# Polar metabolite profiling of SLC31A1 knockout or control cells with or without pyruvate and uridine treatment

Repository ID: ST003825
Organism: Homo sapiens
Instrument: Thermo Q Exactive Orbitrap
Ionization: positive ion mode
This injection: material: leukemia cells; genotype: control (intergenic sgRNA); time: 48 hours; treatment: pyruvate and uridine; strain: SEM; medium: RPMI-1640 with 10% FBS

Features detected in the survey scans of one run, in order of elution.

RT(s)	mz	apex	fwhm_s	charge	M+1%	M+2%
138	439.026	1.8e5	12	-	-	-
138	461.009	1.5e5	15	-	-	-
138	409.029	1.4e5	6	-	-	-
138	369.037	1.3e5	6	-	-	-
138	842.652	1.2e5	55	-	-	-
138	253.082	1.2e5	8	-	-	-
138	398.045	1.2e5	17	-	-	-
138	462.966	1.2e5	17	-	-	-
138	367.004	1.2e5	8	-	-	-
138	216.159	1.2e5	12	-	-	-
138	211.108	1.0e5	38	-	-	-
138	361.049	1.0e5	8	-	-	-
138	343.038	9.9e4	11	-	-	-
138	178.097	9.9e4	42	-	-	-
138	421.016	9.5e4	14	-	-	-
138	196.080	6.9e4	17	-	-	-
138	405.139	6.7e4	12	-	-	-
138	161.046	6.4e4	14	-	-	-
138	415.210	5.9e4	23	-	-	-
138	785.644	5.9e4	15	-	-	-
138	142.123	5.0e4	21	-	-	-
138	457.303	4.4e4	9	-	-	-
140	370.045	1.5e5	27	-	-	-
140	394.068	1.4e5	14	-	-	-
140	287.232	1.3e5	15	-	-	-
140	211.045	9.1e4	35	-	-	-
140	568.989	8.7e4	23	-	-	-
140	818.635	6.2e4	15	-	-	-
140	184.169	5.9e4	23	-	-	-
141	423.150	7.2e4	15	-	-	-
143	212.149	3.5e5	14	-	-	-
143	241.082	1.2e5	14	-	-	-
143	177.112	8.5e4	29	-	-	-
143	249.087	5.6e4	24	-	-	-
144	208.016	1.9e5	17	-	-	-
144	133.086	9.2e4	42	-	-	-
144	181.026	7.6e4	15	-	-	-
144	158.117	6.3e4	68	-	-	-
144	283.072	6.0e4	14	-	-	-
144	174.112	4.5e4	18	-	-	-
146	168.078	2.0e5	14	-	-	-
146	167.074	1.7e5	21	-	-	-
146	167.139	8.2e4	15	-	-	-
146	210.013	7.8e4	11	-	-	-
146	167.091	6.9e4	9	-	-	-
146	138.079	6.9e4	11	-	-	-
146	707.027	5.9e4	8	-	-	-
146	222.052	5.3e4	8	-	-	-
146	341.169	4.9e4	15	-	-	-
147	431.034	3.9e5	36	-	-	-
147	214.107	3.7e5	18	-	-	-
147	136.063	2.9e5	12	-	-	-
147	120.068	2.8e5	14	-	-	-
147	216.123	2.6e5	39	-	-	-
147	199.096	2.5e5	32	-	-	-
147	294.054	1.3e5	20	-	-	-
147	341.140	1.0e5	9	-	-	-
147	135.055	7.1e4	88	-	-	-
147	181.097	5.9e4	62	-	-	-
147	153.091	5.8e4	51	-	-	-
149	169.133	1.6e5	17	-	-	-
149	355.112	1.3e5	39	-	-	-
149	234.077	8.9e4	65	-	-	-
149	167.024	8.7e4	15	-	-	-
149	170.100	7.5e4	45	-	-	-
149	124.076	7.2e4	42	-	-	-
149	371.107	6.1e4	14	-	-	-
149	478.090	5.8e4	38	-	-	-
149	127.086	5.2e4	18	-	-	-
149	252.098	4.9e4	21	-	-	-
149	193.061	4.5e4	21	-	-	-
150	86.060	8.5e4	70	-	-	-
150	221.092	5.7e4	11	-	-	-
150	154.044	5.7e4	23	-	-	-
150	209.092	5.5e4	50	-	-	-
150	236.047	5.3e4	20	-	-	-
150	173.128	5.2e4	6	-	-	-
152	172.097	9.5e4	38	-	-	-
152	213.123	5.6e4	32	-	-	-
152	425.073	5.5e4	12	-	-	-
152	88.112	5.4e4	15	-	-	-
153	324.090	1.5e5	20	-	-	-
153	376.058	1.0e5	29	-	-	-
153	157.170	8.9e4	57	-	-	-
153	373.061	6.3e4	24	-	-	-
153	184.133	5.3e4	18	-	-	-
153	247.088	4.8e4	15	-	-	-
153	368.079	4.7e4	15	-	-	-
153	223.154	4.4e4	8	-	-	-
155	168.123	3.6e5	17	-	-	-
155	347.079	1.8e5	27	-	-	-
155	95.060	8.9e4	45	-	-	-
155	224.028	6.7e4	24	-	-	-
155	312.114	5.3e4	20	-	-	-
155	290.268	5.0e4	27	-	-	-
156	351.081	3.6e5	21	1	16	-
156	130.086	1.8e5	39	-	-	-
156	332.330	1.3e5	51	-	-	-
156	268.960	1.1e5	21	-	-	-
156	368.069	1.0e5	24	-	-	-
156	188.055	9.8e4	32	-	-	-
156	136.112	6.4e4	41	-	-	-
156	183.113	5.0e4	11	-	-	-
158	367.077	3.7e5	24	-	-	-
158	388.056	1.7e5	23	-	-	-
158	151.050	7.4e4	39	-	-	-
158	444.378	6.2e4	74	-	-	-
158	302.243	6.1e4	21	-	-	-
158	123.040	5.6e4	51	-	-	-
158	229.070	5.6e4	35	-	-	-
158	155.045	5.4e4	24	-	-	-
158	156.081	4.3e4	9	-	-	-
159	170.045	1.7e5	45	-	-	-
159	227.066	7.8e4	23	-	-	-
159	405.139	4.1e4	14	-	-	-
161	283.029	1.9e5	38	-	-	-
161	299.086	1.3e5	18	-	-	-
161	432.038	9.3e4	29	-	-	-
161	283.092	8.9e4	39	-	-	-
161	228.086	8.4e4	52	-	-	-
161	206.139	7.6e4	42	-	-	-
161	146.081	7.4e4	36	-	-	-
161	197.044	7.2e4	15	-	-	-
161	89.059	7.1e4	44	-	-	-
161	233.914	6.4e4	17	-	-	-
161	421.016	5.7e4	15	-	-	-
161	126.074	4.2e4	14	-	-	-
162	554.104	1.0e5	29	-	-	-
162	475.073	9.5e4	18	-	-	-
162	166.088	8.4e4	33	-	-	-
162	103.955	6.8e4	31	-	-	-
162	341.042	6.6e4	18	-	-	-
162	421.134	6.0e4	15	-	-	-
162	432.084	5.8e4	26	-	-	-
162	294.108	4.3e4	6	-	-	-
162	346.215	3.6e4	6	-	-	-
164	298.096	1.5e5	21	-	-	-
164	266.113	1.2e5	48	-	-	-
164	761.985	8.4e4	23	-	-	-
164	310.110	6.6e4	84	-	-	-
164	96.044	6.1e4	14	-	-	-
164	369.091	5.2e4	15	-	-	-
164	194.085	4.9e4	24	-	-	-
164	100.076	4.8e4	11	-	-	-
164	233.092	4.7e4	12	-	-	-
165	128.051	1.9e5	11	-	-	-
165	197.092	1.7e5	48	-	-	-
165	208.154	1.7e5	21	-	-	-
165	166.105	1.4e5	39	-	-	-
165	152.082	8.2e4	21	-	-	-
165	355.062	8.1e4	20	-	-	-
165	131.060	6.5e4	39	-	-	-
167	134.081	2.7e5	17	-	-	-
167	167.094	2.0e5	14	-	-	-
167	250.118	2.0e5	53	-	-	-
167	162.102	1.4e5	21	-	-	-
167	212.055	1.4e5	49	-	-	-
167	136.063	1.3e5	24	-	-	-
167	148.087	7.2e4	41	-	-	-
167	716.553	4.7e4	11	-	-	-
168	196.060	1.9e5	61	-	-	-
168	268.129	1.5e5	40	-	-	-
168	235.913	6.2e4	15	-	-	-
168	281.112	5.9e4	33	-	-	-
168	423.150	5.3e4	14	-	-	-
168	314.180	5.2e4	14	-	-	-
168	248.077	4.7e4	11	-	-	-
170	304.299	3.3e5	37	1	24	-
170	156.085	1.8e5	15	-	-	-
170	273.060	1.7e5	15	-	-	-
170	278.113	1.3e5	40	-	-	-
170	202.180	1.1e5	39	-	-	-
170	253.191	1.0e5	20	-	-	-
170	167.075	9.4e4	22	-	-	-
170	339.080	8.8e4	40	-	-	-
170	171.065	8.3e4	12	-	-	-
170	249.087	4.3e4	19	-	-	-
170	365.093	3.8e4	8	-	-	-
171	278.074	1.1e5	14	-	-	-
171	216.050	9.0e4	12	-	-	-
171	90.091	4.7e4	23	-	-	-
173	104.070	3.3e5	76	-	-	-
173	142.123	8.1e4	22	-	-	-
173	243.097	6.9e4	61	-	-	-
173	116.071	6.1e4	17	-	-	-
173	221.092	5.3e4	15	-	-	-
173	194.092	4.9e4	18	-	-	-
173	138.074	4.5e4	11	-	-	-
174	168.065	3.2e5	49	-	-	-
174	120.065	3.0e5	72	-	-	-
174	170.117	2.5e5	27	-	-	-
174	271.092	2.1e5	33	-	-	-
174	188.128	9.5e4	28	-	-	-
174	141.055	9.4e4	16	-	-	-
174	170.092	9.1e4	15	-	-	-
174	129.102	9.0e4	110	-	-	-
174	295.091	7.7e4	64	-	-	-
174	229.154	7.5e4	57	-	-	-
174	90.055	6.8e4	20	-	-	-
174	154.050	4.9e4	13	-	-	-
174	396.084	4.2e4	9	-	-	-
174	265.082	4.2e4	9	-	-	-
176	188.092	1.9e5	40	-	-	-
176	185.044	1.4e5	16	-	-	-
176	253.082	1.4e5	27	-	-	-
176	524.096	1.1e5	26	-	-	-
176	215.139	9.2e4	28	-	-	-
176	172.116	7.6e4	88	-	-	-
176	280.128	7.5e4	22	-	-	-
176	942.811	6.6e4	7	-	-	-
177	141.066	3.2e5	28	-	-	-
177	498.879	2.6e5	25	1	20	32
177	239.102	2.5e5	25	-	-	-
177	192.087	2.3e5	15	-	-	-
177	340.112	2.0e5	39	1	24	-
177	198.076	1.0e5	40	-	-	-
177	296.123	8.4e4	48	-	-	-
177	445.107	6.8e4	39	-	-	-
177	147.055	5.1e4	33	-	-	-
177	157.069	4.4e4	12	-	-	-
177	258.097	4.1e4	10	-	-	-
179	184.084	1.5e5	18	-	-	-
179	626.009	6.2e4	15	-	-	-
179	253.128	5.3e4	9	-	-	-
179	472.914	4.9e4	9	-	-	-
180	297.107	3.1e5	43	1	25	-
180	218.102	1.7e5	25	-	-	-
180	159.076	1.4e5	58	-	-	-
180	128.070	8.1e4	54	-	-	-
180	259.128	8.0e4	30	-	-	-
180	154.044	5.2e4	16	-	-	-
182	162.076	3.8e5	19	-	-	-
182	136.087	2.4e5	19	-	-	-
182	303.070	1.6e5	19	-	-	-
182	243.112	1.4e5	16	-	-	-
182	164.067	1.0e5	97	-	-	-
182	184.108	6.9e4	37	-	-	-
182	132.102	5.8e4	36	-	-	-
183	896.842	9.3e4	13	-	-	-
183	475.011	5.9e4	34	-	-	-
183	97.076	5.6e4	6	-	-	-
183	257.113	4.7e4	15	-	-	-
185	910.844	3.3e5	16	1	37	34
185	906.892	1.3e5	21	1	86	-
185	140.071	1.2e5	37	-	-	-
185	327.117	1.1e5	33	-	-	-
185	484.900	9.3e4	30	-	-	-
185	895.848	7.6e4	15	-	-	-
185	311.086	6.3e4	24	-	-	-
185	166.041	5.7e4	30	-	-	-
185	725.525	4.5e4	12	-	-	-
186	271.044	3.1e5	22	-	-	-
186	467.909	2.7e5	21	-	-	-
186	279.058	2.3e5	19	-	-	-
186	211.071	1.4e5	67	-	-	-
186	166.091	1.2e5	13	-	-	-
186	267.097	9.8e4	51	-	-	-
186	599.056	8.6e4	16	-	-	-
186	900.853	6.9e4	12	-	-	-
186	187.071	6.8e4	22	-	-	-
186	532.015	6.7e4	13	-	-	-
186	160.133	5.9e4	115	-	-	-
186	240.086	5.3e4	19	-	-	-
188	126.055	2.2e5	24	-	-	-
188	329.097	1.4e5	19	-	-	-
188	548.010	1.3e5	19	-	-	-
188	199.108	1.1e5	36	-	-	-
188	166.103	9.7e4	30	-	-	-
188	382.069	9.1e4	53	-	-	-
188	246.170	7.5e4	28	-	-	-
188	862.617	6.9e4	9	-	-	-
188	193.133	6.5e4	29	-	-	-
188	193.061	6.2e4	28	-	-	-
188	644.063	6.0e4	12	-	-	-
188	216.196	5.2e4	9	-	-	-
188	285.107	5.1e4	44	-	-	-
188	224.103	4.5e4	13	-	-	-
189	905.889	3.4e5	19	-	-	-
189	311.073	2.1e5	10	-	-	-
189	523.955	1.9e5	18	-	-	-
189	208.108	1.5e5	45	-	-	-
189	144.065	1.1e5	46	-	-	-
189	255.097	8.3e4	24	-	-	-
189	182.165	8.1e4	155	-	-	-
189	287.123	7.6e4	89	-	-	-
189	147.076	6.5e4	9	-	-	-
189	294.108	6.5e4	37	-	-	-
189	422.976	6.4e4	25	-	-	-
189	547.059	6.2e4	30	-	-	-
189	268.081	5.8e4	19	-	-	-
189	322.102	5.7e4	6	-	-	-
189	97.652	5.7e4	9	-	-	-
189	166.107	5.1e4	30	-	-	-
189	343.294	4.8e4	12	-	-	-
189	114.055	4.6e4	16	-	-	-
191	468.901	3.2e5	21	1	17	-
191	239.175	2.9e5	18	-	-	-
191	894.845	2.1e5	16	-	-	-
191	245.065	2.0e5	19	-	-	-
191	278.144	1.0e5	22	-	-	-
191	182.092	1.0e5	45	-	-	-
191	97.102	8.3e4	16	-	-	-
191	138.079	8.0e4	46	-	-	-
191	327.033	6.0e4	15	-	-	-
191	141.138	5.9e4	25	-	-	-
191	487.004	5.8e4	46	-	-	-
191	160.097	5.4e4	12	-	-	-
191	224.055	5.2e4	12	-	-	-
191	233.085	5.2e4	18	-	-	-
192	120.068	2.7e5	7	-	-	-
192	373.122	1.5e5	25	-	-	-
192	169.060	1.5e5	18	-	-	-
192	153.066	1.3e5	34	-	-	-
192	306.081	1.2e5	16	-	-	-
192	158.081	1.0e5	63	-	-	-
192	213.098	9.8e4	107	-	-	-
192	377.162	7.5e4	13	-	-	-
192	385.047	7.2e4	16	-	-	-
192	121.039	7.1e4	29	-	-	-
192	87.399	6.6e4	21	-	-	-
192	460.070	6.5e4	10	-	-	-
192	212.103	5.7e4	33	-	-	-
192	160.060	5.3e4	10	-	-	-
192	226.118	4.9e4	9	-	-	-
194	302.050	2.5e5	15	-	-	-
194	202.071	2.0e5	22	-	-	-
194	119.060	1.5e5	19	-	-	-
194	150.055	9.8e4	35	-	-	-
194	217.070	9.6e4	21	-	-	-
194	288.070	9.3e4	15	-	-	-
194	107.060	7.6e4	24	-	-	-
194	225.087	6.9e4	50	-	-	-
194	188.055	6.4e4	13	-	-	-
194	840.637	5.8e4	7	-	-	-
194	164.082	5.3e4	31	-	-	-
195	478.952	2.8e5	46	-	-	-
195	479.944	2.7e5	47	1	21	-
195	154.073	1.1e5	21	-	-	-
195	140.090	1.1e5	18	-	-	-
195	196.080	1.1e5	37	-	-	-
195	289.065	9.4e4	15	-	-	-
195	685.013	8.4e4	12	-	-	-
195	142.050	8.1e4	31	-	-	-
195	111.092	6.9e4	69	-	-	-
195	266.075	6.6e4	22	-	-	-
195	355.063	6.0e4	24	-	-	-
195	232.118	5.7e4	28	-	-	-
195	193.163	5.3e4	25	-	-	-
197	120.068	2.9e5	31	-	-	-
197	846.896	2.7e5	15	1	38	-
197	152.070	2.4e5	18	-	-	-
197	165.066	2.2e5	21	-	-	-
197	185.158	1.7e5	19	-	-	-
197	211.088	1.6e5	21	-	-	-
197	193.078	1.6e5	15	-	-	-
197	185.105	9.9e4	25	-	-	-
197	167.089	7.6e4	16	-	-	-
197	79.029	6.5e4	83	-	-	-
197	270.061	6.0e4	35	-	-	-
197	280.100	4.8e4	12	-	-	-
198	214.090	1.9e5	99	-	-	-
198	187.060	6.3e4	37	-	-	-
198	369.091	5.3e4	63	-	-	-
198	108.068	5.0e4	49	-	-	-
200	323.103	2.0e5	10	-	-	-
200	269.046	1.3e5	9	-	-	-
200	235.007	9.8e4	13	-	-	-
200	134.060	6.5e4	12	-	-	-
201	131.034	2.1e5	13	-	-	-
201	182.066	6.3e4	10	-	-	-
202	185.101	2.4e5	38	-	-	-
202	95.060	1.4e5	22	-	-	-
202	146.117	4.6e4	12	-	-	-
202	230.247	3.1e4	21	-	-	-
204	171.076	2.6e5	32	-	-	-
204	270.315	9.2e4	49	-	-	-
204	334.076	6.3e4	7	-	-	-
204	681.476	5.0e4	18	-	-	-
204	444.378	4.1e4	19	-	-	-
204	172.097	3.3e4	15	-	-	-
204	773.615	3.2e4	10	-	-	-
205	177.066	1.5e5	31	-	-	-
205	360.111	1.3e5	19	-	-	-
205	226.074	6.7e4	18	-	-	-
205	452.320	5.3e4	210	-	-	-
205	150.063	4.2e4	46	-	-	-
207	445.951	1.7e5	41	-	-	-
207	269.113	1.5e5	62	-	-	-
207	449.967	1.4e5	60	-	-	-
207	242.066	7.4e4	38	-	-	-
207	111.493	4.9e4	52	-	-	-
207	375.091	4.3e4	13	-	-	-
207	203.062	3.8e4	12	-	-	-
207	157.170	3.3e4	12	-	-	-
207	194.045	3.1e4	13	-	-	-
208	133.076	1.6e5	62	-	-	-
208	840.636	3.0e4	13	-	-	-
210	234.133	1.0e5	53	-	-	-
210	219.057	3.9e4	10	-	-	-
211	232.101	4.4e4	31	-	-	-
